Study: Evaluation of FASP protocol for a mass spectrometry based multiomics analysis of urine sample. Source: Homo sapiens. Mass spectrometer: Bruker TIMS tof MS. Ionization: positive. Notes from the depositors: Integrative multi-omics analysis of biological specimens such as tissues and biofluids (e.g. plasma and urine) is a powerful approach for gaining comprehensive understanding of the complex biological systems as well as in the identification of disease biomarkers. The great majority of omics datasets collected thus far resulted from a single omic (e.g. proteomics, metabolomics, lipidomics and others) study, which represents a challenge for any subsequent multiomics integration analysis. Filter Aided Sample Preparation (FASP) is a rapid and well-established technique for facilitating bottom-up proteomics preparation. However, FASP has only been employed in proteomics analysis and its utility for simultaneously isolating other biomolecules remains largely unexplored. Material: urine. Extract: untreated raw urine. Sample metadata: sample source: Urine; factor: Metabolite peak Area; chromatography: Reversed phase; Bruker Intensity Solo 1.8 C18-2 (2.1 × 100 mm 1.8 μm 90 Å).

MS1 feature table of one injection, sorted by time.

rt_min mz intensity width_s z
4.72 122.024 2.4e3 10 -
4.72 285.049 2.2e3 5 -
4.72 455.204 1.7e3 6 -
4.72 244.151 7.9e3 5 -
4.72 112.074 6.0e3 6 -
4.72 199.104 5.9e3 6 -
4.72 187.105 3.4e3 8 -
4.72 292.198 3.0e3 3 -
4.72 164.079 2.9e3 4 -
4.72 152.029 2.9e3 7 -
4.72 224.088 1.9e3 6 -
4.73 175.105 5.5e3 7 -
4.73 259.071 4.6e3 7 1
4.73 137.043 3.3e3 5 -
4.73 314.076 2.9e3 7 -
4.73 314.121 2.0e3 4 -
4.73 426.057 1.9e3 12 -
4.73 339.114 1.9e3 4 1
4.74 88.038 9.1e3 7 -
4.74 220.060 8.4e3 7 1
4.74 224.124 5.8e3 5 1
4.74 316.109 4.8e3 6 -
4.74 56.049 4.0e3 11 -
4.74 276.140 3.3e3 7 -
4.74 46.065 2.9e3 8 -
4.74 84.043 2.7e3 8 -
4.74 152.054 2.6e3 5 -
4.74 310.171 2.6e3 11 1
4.74 517.245 2.3e3 4 2
4.74 289.081 2.1e3 9 -
4.74 70.028 2.1e3 10 -
4.74 231.138 2.0e3 6 -
4.74 240.120 1.8e3 8 -
4.75 130.048 9.2e3 9 1
4.75 302.203 8.1e3 5 1
4.75 187.055 4.9e3 7 -
4.75 42.033 3.8e3 8 -
4.75 223.104 3.3e3 6 -
4.75 237.120 2.3e3 5 -
4.75 269.084 2.0e3 5 -
4.75 536.164 2.0e3 5 -
4.75 343.083 1.9e3 7 -
4.75 228.083 1.8e3 6 -
4.76 402.169 2.9e3 7 1
4.76 283.125 2.4e3 7 -
4.76 177.100 2.3e3 6 -
4.77 72.080 6.4e3 8 -
4.77 301.135 4.2e3 7 -
4.77 251.146 4.0e3 6 -
4.77 118.084 3.4e3 7 -
4.77 342.113 3.0e3 8 1
4.77 166.047 2.6e3 6 -
4.77 243.093 2.1e3 7 -
4.77 456.203 2.0e3 6 -
4.78 483.114 2.2e3 5 -
4.78 165.073 1.8e3 5 -
4.78 160.073 1.8e3 7 -
4.79 365.089 7.9e3 4 1
4.79 195.110 7.3e3 4 1
4.79 547.131 6.2e3 4 1
4.79 297.140 3.8e3 7 1
4.79 148.037 2.7e3 6 -
4.79 169.131 2.6e3 6 -
4.79 512.096 2.0e3 5 1
4.79 166.022 2.0e3 6 -
4.80 212.088 7.1e3 6 1
4.80 226.115 5.8e3 9 -
4.80 196.141 4.8e3 6 1
4.80 173.053 4.8e3 9 -
4.80 244.125 4.7e3 7 1
4.80 240.083 4.1e3 7 -
4.80 264.086 3.8e3 7 -
4.80 140.043 3.1e3 6 -
4.80 213.120 2.9e3 8 -
4.80 729.172 2.7e3 4 1
4.81 558.243 5.6e3 4 2
4.81 195.062 3.9e3 5 -
4.81 303.186 3.8e3 5 -
4.81 316.092 3.7e3 5 -
4.81 348.134 3.5e3 9 -
4.81 447.101 2.0e3 5 -
4.81 211.104 2.0e3 9 -
4.81 153.038 1.7e3 5 -
4.82 150.053 7.9e3 5 1
4.82 348.063 6.9e3 5 1
4.82 61.039 4.4e3 8 -
4.82 750.660 3.6e3 5 3
4.82 125.069 3.4e3 7 -
4.82 293.109 3.4e3 7 -
4.82 58.064 3.2e3 8 -
4.82 358.144 2.1e3 12 -
4.82 285.078 1.9e3 4 -
4.83 651.157 9.1e3 3 1
4.83 162.019 6.4e3 9 1
4.83 243.069 5.4e3 5 1
4.83 160.094 2.5e3 6 -
4.83 298.037 1.8e3 7 -
4.84 173.089 6.5e3 6 1
4.84 128.068 6.5e3 5 1
4.84 301.171 6.3e3 4 1
4.84 504.185 5.5e3 5 1
4.84 300.052 4.2e3 9 -
4.84 127.085 4.0e3 5 -
4.84 197.089 3.1e3 6 -
4.84 181.094 3.0e3 9 -
4.84 60.043 2.8e3 6 -
4.84 214.116 2.2e3 5 -
4.85 549.238 8.0e3 4 2
4.85 304.097 7.7e3 6 1
4.85 484.159 6.9e3 5 1
4.85 322.101 6.5e3 6 -
4.85 265.081 6.3e3 6 1
4.85 283.136 3.5e3 4 -
4.85 341.078 2.2e3 3 -
4.85 289.171 2.0e3 5 -
4.85 643.282 1.8e3 5 -
4.86 361.166 4.9e3 6 1
4.86 132.063 4.3e3 11 1
4.86 318.150 3.4e3 5 -
4.86 451.112 3.4e3 6 1
4.86 271.071 2.5e3 3 -
4.86 287.119 2.2e3 9 -
4.86 361.134 2.1e3 4 -
4.86 434.134 2.1e3 6 -
4.86 244.090 1.8e3 5 -
4.86 643.081 1.7e3 5 -
4.87 166.070 5.1e3 5 -
4.87 267.166 2.5e3 4 -
4.88 182.126 7.4e3 5 1
4.88 86.095 7.2e3 6 -
4.88 575.186 6.4e3 5 1
4.88 345.124 2.3e3 5 1
4.88 263.146 2.0e3 4 -
4.89 221.089 3.7e3 6 -
4.89 300.071 2.8e3 5 -
4.89 194.100 2.8e3 5 -
4.89 256.172 2.5e3 5 -
4.89 547.855 2.1e3 4 3
4.89 134.025 2.0e3 4 -
4.89 269.055 1.8e3 5 -
4.89 229.053 1.8e3 4 -
4.90 282.140 8.5e3 4 -
4.90 285.151 8.3e3 5 1
4.90 210.072 5.3e3 4 1
4.90 204.062 4.2e3 5 1
4.90 346.049 3.9e3 5 -
4.90 403.224 3.0e3 5 1
4.90 285.049 2.9e3 4 -
4.90 156.136 2.9e3 5 -
4.90 397.176 2.8e3 5 1
4.90 281.094 2.2e3 3 -
4.90 413.136 2.1e3 3 -
4.91 122.022 9.8e3 4 1
4.91 538.119 7.4e3 5 1
4.91 293.070 5.9e3 4 1
4.91 343.145 3.3e3 4 1
4.91 380.142 1.9e3 5 -
4.92 200.088 6.1e3 6 1
4.92 226.140 4.4e3 5 -
4.92 172.094 4.3e3 7 -
4.92 383.186 3.1e3 5 -
4.92 133.047 2.9e3 4 -
4.92 348.112 2.9e3 3 -
4.92 218.045 2.7e3 6 -
4.92 513.124 2.6e3 4 1
4.92 218.098 2.4e3 5 -
4.92 215.136 2.3e3 6 -
4.92 195.073 2.2e3 9 -
4.92 328.182 2.0e3 5 -
4.92 549.159 1.9e3 5 -
4.93 302.155 4.8e3 5 -
4.93 683.639 3.9e3 4 3
4.93 341.068 2.7e3 6 -
4.93 144.063 2.5e3 7 -
4.93 525.125 2.4e3 4 1
4.93 447.117 2.3e3 4 -
4.93 273.140 2.2e3 6 -
4.93 189.035 2.2e3 5 -
4.93 137.044 2.1e3 5 -
4.93 364.104 2.1e3 4 -
4.93 308.111 2.0e3 5 -
4.93 512.981 1.9e3 6 2
4.93 152.029 1.8e3 7 -
4.93 144.099 1.8e3 7 -
4.94 359.077 9.6e3 5 1
4.94 183.110 4.4e3 6 1
4.94 242.042 4.1e3 7 -
4.94 42.033 4.1e3 5 -
4.94 380.106 2.9e3 7 -
4.94 88.038 2.7e3 7 -
4.94 513.232 2.6e3 7 -
4.94 693.971 2.5e3 4 3
4.94 226.066 2.0e3 5 -
4.94 149.043 1.9e3 4 -
4.94 224.105 1.8e3 5 -
4.95 288.140 7.9e3 9 -
4.95 204.083 7.2e3 10 1
4.95 541.119 3.6e3 4 1
4.95 361.097 3.6e3 4 1
4.95 69.044 3.3e3 5 -
